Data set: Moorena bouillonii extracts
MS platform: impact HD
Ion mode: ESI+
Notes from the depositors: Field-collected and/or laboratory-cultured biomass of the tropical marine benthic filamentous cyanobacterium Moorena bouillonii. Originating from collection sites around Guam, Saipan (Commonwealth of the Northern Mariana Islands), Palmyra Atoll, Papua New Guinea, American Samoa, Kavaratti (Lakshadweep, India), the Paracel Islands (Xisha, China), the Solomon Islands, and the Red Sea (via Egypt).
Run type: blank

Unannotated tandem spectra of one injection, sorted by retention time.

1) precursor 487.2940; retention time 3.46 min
strong (>30%): 263.0341 319.0992 375.1646
medium (5-30%): 264.0381 320.1020 376.1674 431.2291
weak (<5%): 281.0443 321.1053 337.1115 377.1721 393.1753

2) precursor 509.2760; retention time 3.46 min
strong (>30%): 509.2761
medium (5-30%): 453.2123
weak (<5%): 89.0296 397.1510 454.2165 455.2284

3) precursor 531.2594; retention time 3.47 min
strong (>30%): 531.2589
medium (5-30%): 375.1629
weak (<5%): 319.0991 320.1036 376.1629 431.2303 432.2228

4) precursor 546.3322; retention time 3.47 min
strong (>30%): 375.1648
medium (5-30%): 319.0987 376.1674 393.1755 431.2296 432.2307 487.2937 509.2773
weak (<5%): 263.0354 320.1036 377.1697 488.2997

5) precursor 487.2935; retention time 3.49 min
strong (>30%): 263.0335 319.0992 375.1644
medium (5-30%): 264.0358 320.1030 376.1692 393.1743 431.2292
weak (<5%): 281.0460 337.1118 377.1696 432.2329

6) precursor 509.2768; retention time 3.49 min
strong (>30%): 509.2761
medium (5-30%): 453.2114
weak (<5%): 133.0587 454.2128

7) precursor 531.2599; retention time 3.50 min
strong (>30%): 531.2594
medium (5-30%): 375.1643 431.2293
weak (<5%): 283.2483 319.1003 376.1719

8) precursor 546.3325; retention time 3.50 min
strong (>30%): 375.1639 431.2292
medium (5-30%): 263.0344 319.1003 320.1060 376.1681 432.2325 487.2921 509.2766
weak (<5%): 264.0363 337.1155 377.1695 393.1768 453.2182 488.2997 493.9973

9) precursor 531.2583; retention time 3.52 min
strong (>30%): 531.2593
medium (5-30%): 319.0984 375.1616 376.1660
weak (<5%): 283.2507 320.1085 431.2197

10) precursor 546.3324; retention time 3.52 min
strong (>30%): 319.0999 375.1647 431.2298
medium (5-30%): 263.0320 320.1019 376.1671 393.1767 432.2320 509.2764
weak (<5%): 487.2919 488.2948 493.9985

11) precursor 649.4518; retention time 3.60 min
strong (>30%): 649.4504
medium (5-30%): 531.2596 532.2644
weak (<5%): 579.2681

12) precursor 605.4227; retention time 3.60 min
strong (>30%): 605.4241
weak (<5%): 275.1040 510.2800 579.2728
